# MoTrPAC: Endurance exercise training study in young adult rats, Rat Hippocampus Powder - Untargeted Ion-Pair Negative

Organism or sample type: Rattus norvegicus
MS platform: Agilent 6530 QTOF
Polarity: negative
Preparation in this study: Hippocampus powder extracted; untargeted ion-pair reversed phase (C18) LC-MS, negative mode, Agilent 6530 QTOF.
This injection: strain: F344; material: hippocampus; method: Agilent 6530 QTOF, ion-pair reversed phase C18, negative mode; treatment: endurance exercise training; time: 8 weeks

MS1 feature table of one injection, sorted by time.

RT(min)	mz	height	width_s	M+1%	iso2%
6.07	744.760	5.2e3	10	-	-
6.07	858.703	1.1e3	9	-	-
6.08	532.841	3.8e3	10	-	-
6.08	750.778	1.7e3	10	-	-
6.10	962.695	1.6e3	10	-	-
6.10	864.718	1.5e3	9	-	-
6.10	848.752	1.1e3	7	-	-
6.12	646.784	2.2e3	11	-	-
6.12	553.139	1.3e3	7	-	-
6.12	222.969	1.1e3	5	-	-
6.12	548.805	1.1e3	5	-	-
6.15	124.991	2.1e3	7	-	-
6.15	652.804	1.2e3	8	-	-
6.15	792.870	1.2e3	6	-	-
6.17	476.959	3.3e3	9	-	-
6.17	906.812	2.0e3	8	-	-
6.18	694.893	2.3e3	10	-	-
6.18	688.876	2.2e3	5	-	-
6.18	574.935	2.1e3	8	-	-
6.18	808.837	1.9e3	7	-	-
6.18	378.982	1.6e3	9	-	-
6.18	596.917	1.6e3	10	-	-
6.20	957.970	5.0e3	24	-	-
6.20	356.999	2.2e3	9	-	-
6.20	954.924	1.5e3	7	-	-
6.20	590.901	1.2e3	8	-	-
6.22	856.947	3.4e3	12	22	-
6.23	736.988	3.5e3	8	18	-
6.23	899.040	2.9e3	11	23	-
6.23	1018.998	2.3e3	14	-	-
6.23	850.929	1.8e3	11	17	-
6.23	752.954	1.7e3	11	-	-
6.23	1012.982	1.6e3	12	37	-
6.23	660.990	1.2e3	8	-	-
6.23	132.901	1.1e3	17	-	-
6.23	458.008	9.8e2	15	46	44
6.25	758.970	3.5e3	14	-	-
6.25	779.081	3.1e3	7	17	-
6.25	921.022	2.7e3	14	33	-
6.25	1083.075	2.0e3	10	29	-
6.25	970.890	1.8e3	7	-	-
6.25	1132.939	1.6e3	12	-	-
6.25	774.935	1.5e3	13	-	-
6.25	1034.968	1.4e3	14	-	-
6.25	915.007	1.3e3	11	-	-
6.25	872.913	1.2e3	17	-	-
6.25	1181.051	1.2e3	11	-	-
6.25	830.818	1.1e3	6	-	-
6.25	1138.958	1.0e3	13	-	-
6.25	998.890	9.8e2	8	-	-
6.27	259.023	4.3e3	15	-	-
6.27	1061.093	4.1e3	11	28	-
6.27	135.895	2.0e3	19	-	-
6.27	976.906	1.6e3	10	21	-
6.27	958.972	1.3e3	29	-	-
6.27	814.851	1.2e3	10	-	-
6.27	836.831	1.2e3	4	-	-
6.27	716.875	1.1e3	10	-	-
6.27	640.013	1.1e3	14	-	-
6.28	1040.983	1.7e3	12	-	-
6.28	153.868	1.1e3	12	-	-
6.28	456.011	1.0e3	17	-	-
6.31	521.060	1.8e3	14	-	-
6.31	878.929	1.4e3	15	-	-
6.31	358.947	1.3e3	12	-	-
6.35	197.808	2.5e3	5	-	-
6.35	660.993	1.6e3	15	-	-
6.35	823.046	1.3e3	12	-	-
6.36	541.034	3.7e3	15	22	-
6.36	195.811	2.3e3	6	-	-
6.36	199.805	1.6e3	4	-	-
6.36	654.978	1.1e3	14	-	-
6.41	451.048	1.0e3	7	-	-
6.48	328.936	1.1e3	6	-	-
6.50	489.042	1.7e3	7	-	-
6.56	549.062	2.6e3	10	22	-
6.56	406.317	2.0e3	8	-	-
6.56	579.072	1.6e3	8	-	-
6.60	89.025	3.5e3	13	-	-
6.60	419.049	3.0e3	5	-	-
6.60	425.064	1.4e3	7	-	-
6.60	389.038	1.0e3	5	-	-
6.60	501.052	9.8e2	7	-	-
6.61	531.061	1.5e3	7	-	-
6.63	201.037	1.7e3	6	-	-
6.63	371.036	1.2e3	4	-	-
6.65	1037.930	1.1e3	12	-	-
6.65	455.084	1.1e3	9	-	-
6.65	116.929	1.0e3	17	-	-
6.66	550.995	1.5e3	10	-	-
6.66	907.046	1.4e3	9	-	-
6.68	259.023	3.2e3	12	-	-
6.68	453.018	2.3e3	7	-	-
6.68	713.047	1.8e3	8	-	-
6.68	744.988	1.6e3	9	-	-
6.68	461.048	1.6e3	8	-	-
6.68	401.026	1.6e3	7	-	-
6.68	647.015	1.4e3	4	-	-
6.68	938.982	1.2e3	8	-	-
6.70	819.027	3.7e3	8	34	-
6.70	1013.023	2.3e3	7	25	-
6.70	754.953	1.5e3	9	-	-
6.70	289.034	1.5e3	13	-	-
6.70	1104.985	1.4e3	6	46	-
6.70	655.040	1.2e3	10	-	-
6.70	942.931	1.2e3	5	-	-
6.70	813.011	1.2e3	7	-	-
6.70	723.007	1.2e3	7	-	-
6.70	841.007	1.1e3	7	-	-
6.70	1034.939	1.0e3	6	-	-
6.70	1034.997	9.9e2	12	-	-
6.70	1036.959	9.9e2	10	-	-
6.71	991.041	5.1e3	7	27	-
6.71	1185.035	2.7e3	6	33	-
6.71	917.001	2.6e3	7	29	-
6.71	844.956	2.3e3	9	-	-
6.71	574.966	1.9e3	7	-	-
6.71	477.015	1.9e3	10	-	-
6.71	1007.004	1.9e3	8	-	-
6.71	985.024	1.7e3	7	-	-
6.71	994.985	1.6e3	7	-	-
6.71	666.058	1.4e3	4	-	-
6.71	595.022	1.3e3	6	-	-
6.71	885.059	1.3e3	10	-	-
6.71	470.999	1.3e3	9	-	-
6.71	1163.050	1.2e3	6	-	-
6.71	484.965	1.2e3	6	-	-
6.71	492.982	1.2e3	8	-	-
6.71	1028.989	1.2e3	6	-	-
6.71	488.971	1.0e3	6	-	-
6.71	534.188	9.9e2	5	-	-
6.73	925.007	5.0e3	8	25	-
6.73	918.990	4.9e3	6	20	-
6.73	472.064	4.6e3	6	21	-
6.73	634.993	4.4e3	7	-	-
6.73	462.978	4.3e3	9	-	-
6.73	1112.987	4.2e3	7	29	-
6.73	1016.968	3.5e3	7	37	-
6.73	1075.038	3.4e3	6	-	-
6.73	752.994	3.0e3	9	29	-
6.73	78.960	2.9e3	12	-	-
6.73	1179.020	2.6e3	7	-	-
6.73	822.972	2.6e3	7	-	-
6.73	1194.996	2.4e3	6	30	39
6.73	1069.019	2.3e3	7	-	-
6.73	440.994	2.2e3	9	-	-
6.73	650.959	2.1e3	7	-	-
6.73	1001.000	2.1e3	7	-	-
6.73	1188.981	1.8e3	5	-	-
6.73	1110.995	1.6e3	7	37	-
6.73	1108.979	1.5e3	5	49	-
6.73	1130.960	1.4e3	6	-	-
6.73	1136.930	1.3e3	8	-	-
6.73	380.981	1.2e3	5	-	-
6.73	1114.970	1.2e3	6	-	-
6.73	914.980	1.0e3	6	-	-
6.73	478.948	1.0e3	5	-	-
6.75	724.997	4.2e3	9	28	-
6.75	746.979	4.0e3	7	-	-
6.75	656.974	3.8e3	9	-	-
6.75	552.984	3.5e3	9	-	-
6.75	1119.000	2.8e3	6	-	-
6.75	940.975	2.4e3	8	36	-
6.75	570.953	1.6e3	6	-	-
6.75	1134.972	1.5e3	8	-	-
6.75	672.942	1.5e3	9	-	-
6.75	398.940	1.4e3	6	-	-
6.75	742.967	1.3e3	6	-	-
6.75	1060.932	1.1e3	8	-	-
6.75	1056.924	1.1e3	7	-	-
6.75	1052.956	1.1e3	6	-	-
6.75	764.949	1.1e3	5	-	-
6.75	341.004	1.1e3	10	-	-
6.75	1095.013	1.0e3	8	-	-
6.75	961.036	9.9e2	5	-	-
6.76	1022.984	3.7e3	9	-	-
6.76	936.963	1.5e3	6	-	-
6.76	768.961	1.1e3	8	-	-
6.78	1038.950	3.2e3	8	-	-
6.78	850.970	2.6e3	9	-	-
6.78	946.990	2.0e3	8	-	-
6.78	1044.967	1.8e3	8	-	-
6.78	1142.943	1.5e3	8	-	-
6.78	948.951	1.5e3	7	-	-
6.80	389.096	3.3e3	4	-	-
6.80	678.958	2.8e3	5	-	-
6.80	386.985	2.7e3	8	-	-
6.80	1051.947	1.4e3	15	-	-
6.80	350.978	1.4e3	9	-	-
6.80	268.984	1.1e3	9	-	-
6.81	1038.093	4.1e3	4	55	-
6.81	792.043	3.7e3	4	-	-
6.81	688.052	3.0e3	5	-	-
6.81	986.032	2.8e3	5	-	-
6.81	965.061	2.5e3	4	-	-
6.81	1032.074	2.5e3	3	-	-
6.81	580.122	2.2e3	8	-	-
6.81	482.100	1.7e3	7	-	-
6.83	1173.161	5.0e3	4	96	49
6.83	516.039	4.8e3	4	-	-
6.83	1023.131	3.8e3	3	-	-
6.83	760.101	3.2e3	4	-	-
6.83	1099.127	3.1e3	4	52	-
6.83	770.061	3.0e3	6	-	-
6.83	851.119	2.8e3	6	-	-
6.83	895.172	2.6e3	7	-	-
6.83	620.029	2.3e3	6	-	-
6.83	1196.151	2.0e3	4	-	-
6.83	318.077	2.0e3	7	-	-
6.83	863.073	1.9e3	12	-	-
6.83	1194.135	1.8e3	4	-	-
6.83	588.087	1.8e3	16	-	-
6.83	1168.158	1.4e3	10	-	-
6.83	135.031	1.1e3	17	-	-
6.85	905.132	5.2e3	6	24	-
6.85	1062.185	4.8e3	13	43	36
6.85	1158.203	4.6e3	4	-	-
6.85	1130.203	4.1e3	7	44	34
6.85	476.075	3.9e3	14	-	-
6.85	1170.159	3.4e3	8	39	66
6.85	986.187	3.2e3	14	42	-
6.85	841.094	3.1e3	8	50	62
6.85	749.087	3.0e3	14	-	-
6.85	921.097	2.3e3	10	-	-
6.85	1192.142	2.1e3	4	-	-
6.85	667.080	1.5e3	11	-	-
6.85	534.009	1.3e3	6	-	-
6.85	1020.124	1.3e3	13	-	-
6.85	1189.256	1.3e3	4	138	-
6.85	324.087	1.3e3	13	-	-
6.85	853.087	1.0e3	10	-	-
6.85	962.188	1.0e3	7	-	-
6.86	1114.238	4.2e3	7	74	38
6.86	1171.782	4.1e3	6	-	-
6.86	1170.782	3.2e3	8	-	-
6.86	128.036	2.6e3	7	-	-
6.86	1172.278	2.5e3	7	38	-
6.86	143.047	2.5e3	10	-	-
6.86	1122.771	2.4e3	6	120	-
6.86	1190.246	2.1e3	7	-	-
6.86	1103.248	2.0e3	5	90	-
6.86	691.062	1.9e3	10	-	-
6.86	1181.772	1.9e3	7	124	-
6.86	325.991	1.7e3	11	-	-
6.86	666.076	1.6e3	10	-	-
6.86	1178.768	1.6e3	5	-	-
6.86	1066.225	1.6e3	6	-	-
6.86	1163.737	1.4e3	8	-	-
6.86	767.054	1.3e3	8	-	-
6.86	1096.122	1.3e3	11	-	-
6.86	1153.735	1.3e3	4	-	-
6.86	1145.751	1.2e3	4	-	-
6.86	735.061	1.2e3	10	-	-
6.88	1159.793	4.8e3	6	127	-
6.88	998.146	4.7e3	9	44	-
6.88	406.003	4.2e3	13	-	-
6.88	1040.201	3.2e3	7	-	-
6.88	1084.773	3.0e3	6	72	-
6.88	920.244	2.6e3	5	-	-
6.88	1133.759	2.2e3	7	86	-
6.88	254.079	2.1e3	9	-	-
6.88	288.068	2.1e3	9	-	-
6.88	1092.257	1.8e3	6	101	-
6.88	1095.760	1.6e3	4	-	-
6.88	741.037	1.4e3	10	-	-
6.88	739.040	1.4e3	10	-	-
6.88	805.141	1.3e3	12	-	-
6.88	177.034	1.3e3	12	-	-
6.88	785.172	1.2e3	5	-	-
6.90	166.019	4.9e3	7	-	-
6.90	1073.786	3.1e3	6	112	-
6.90	129.020	2.3e3	7	-	-
6.90	520.093	1.8e3	7	-	-
6.90	1190.757	1.4e3	6	97	-
6.91	1037.198	2.9e3	12	53	42
6.91	1070.180	2.0e3	10	-	-
6.91	1140.772	1.9e3	5	86	-
6.91	803.053	1.9e3	9	-	-
6.91	621.150	1.7e3	10	-	-
6.91	1189.196	1.5e3	7	-	-
6.91	1151.759	1.4e3	5	-	-
6.91	1148.180	1.3e3	9	-	-
6.91	1055.227	1.2e3	5	-	-
6.91	495.083	1.2e3	10	-	-
6.91	1163.238	1.0e3	8	-	-
6.93	941.129	4.4e3	10	37	25
6.93	612.064	3.8e3	8	26	-
6.93	1000.142	3.3e3	13	-	-
6.93	1092.168	2.7e3	9	42	-
6.93	771.112	2.1e3	12	-	-
6.93	314.065	1.7e3	10	-	-
6.93	756.104	1.5e3	15	-	-
6.93	1152.742	1.5e3	7	-	-
6.93	1099.174	1.4e3	10	-	-
6.93	1134.116	1.3e3	8	-	-
6.93	1079.189	1.2e3	10	-	-
6.93	338.067	1.0e3	6	-	-
6.95	426.035	4.8e3	17	20	-
6.95	746.039	2.6e3	11	-	-
6.95	634.046	2.1e3	11	-	-
6.95	875.089	1.9e3	7	-	-
6.95	936.197	1.9e3	9	47	-
6.95	935.112	1.7e3	7	-	-
6.95	473.989	1.6e3	11	-	-
6.95	883.085	1.5e3	5	-	-
6.95	228.098	1.0e3	8	-	-
6.96	747.134	4.3e3	8	29	-
6.96	1031.988	3.1e3	12	-	-
6.96	785.083	2.8e3	10	45	-
6.96	629.114	2.1e3	9	-	-
6.96	508.102	1.8e3	12	-	-
6.96	477.075	1.7e3	5	-	-
6.96	1054.221	1.6e3	6	-	-
6.96	1061.087	1.5e3	9	-	-
6.96	611.145	1.5e3	20	-	-
6.96	361.997	1.3e3	13	-	-
6.96	667.130	1.3e3	11	-	-
6.96	498.057	1.3e3	14	-	-
6.96	732.023	1.3e3	10	-	-
6.96	1091.073	1.3e3	8	-	-
6.96	1188.194	1.3e3	7	-	-
6.96	222.978	1.1e3	16	-	-
6.96	740.034	1.1e3	9	-	-
6.98	446.097	4.0e3	10	21	-
6.98	568.009	3.8e3	11	-	-
6.98	903.091	3.6e3	9	38	-
6.98	755.100	3.4e3	15	-	-
6.98	456.017	3.3e3	12	-	-
6.98	552.043	3.2e3	9	-	-
6.98	1098.178	3.1e3	10	-	-
6.98	730.109	3.0e3	16	38	-
6.98	1015.087	2.8e3	9	50	-
6.98	448.112	2.6e3	9	-	-
6.98	1001.069	2.4e3	10	35	-
6.98	753.180	2.3e3	7	-	-
6.98	979.083	2.3e3	8	-	-
6.98	963.112	2.1e3	10	-	-
6.98	1114.146	1.9e3	12	64	-
6.98	1059.173	1.8e3	11	64	-
6.98	995.053	1.8e3	7	-	-
6.98	1132.118	1.7e3	9	-	-
6.98	628.031	1.6e3	10	-	-
6.98	1135.116	1.5e3	7	73	-
6.98	1056.165	1.4e3	7	-	-
6.98	283.000	1.4e3	7	-	-
6.98	861.076	1.4e3	6	-	-
6.98	813.973	1.3e3	8	-	-
6.98	244.960	1.3e3	10	-	-
6.98	304.981	1.2e3	9	-	-
6.98	1100.174	1.1e3	4	-	-
6.98	1129.024	1.0e3	6	-	-
6.98	665.983	1.0e3	9	-	-
6.98	1009.064	1.0e3	9	-	-
7.00	686.021	3.9e3	9	-	-
7.00	865.159	3.8e3	7	48	-
7.00	210.911	2.9e3	14	-	-
7.00	538.025	2.4e3	12	-	-
7.00	957.097	2.3e3	9	-	-
7.00	672.002	2.0e3	10	-	-
7.00	919.056	1.9e3	9	-	-
7.00	791.098	1.9e3	12	-	-
7.00	1075.110	1.9e3	9	-	-
7.00	679.998	1.8e3	8	-	-
7.00	1031.053	1.8e3	6	-	-
7.00	819.995	1.5e3	7	-	-
7.00	484.909	1.4e3	8	-	-
7.00	1149.062	1.3e3	8	-	-
7.00	650.016	1.3e3	9	-	-
7.00	553.993	1.3e3	12	-	-
7.00	880.017	1.3e3	9	-	-
7.00	330.057	1.2e3	16	-	-
7.00	1193.143	1.2e3	7	-	-
7.00	806.055	1.0e3	11	-	-
7.00	865.995	1.0e3	6	-	-
7.00	1055.065	9.8e2	8	-	-
7.01	574.026	4.3e3	10	23	-
7.01	96.970	2.8e3	16	-	-
7.01	887.142	2.4e3	6	-	-
7.01	589.992	2.0e3	11	-	-
7.01	807.062	1.8e3	8	-	-
7.01	708.004	1.7e3	8	-	-
7.01	1037.071	1.4e3	8	-	-
7.01	998.043	1.4e3	7	-	-
7.01	410.062	1.1e3	18	-	-
7.01	575.974	1.1e3	7	-	-
7.03	1017.032	1.7e3	6	-	-
7.03	701.985	1.7e3	9	-	-
7.03	883.059	1.6e3	6	-	-
7.03	596.010	1.5e3	8	-	-
7.03	1113.065	1.4e3	8	-	-
7.03	459.031	1.3e3	13	-	-
7.03	1133.114	1.3e3	7	-	-
7.03	917.972	1.3e3	6	-	-
7.03	864.078	1.2e3	8	-	-
7.03	719.954	1.2e3	7	-	-
7.03	557.301	1.1e3	7	-	-
7.03	1097.107	1.0e3	9	-	-
7.03	985.114	1.0e3	5	-	-
7.03	1077.054	1.0e3	12	-	-
7.03	987.052	1.0e3	5	-	-
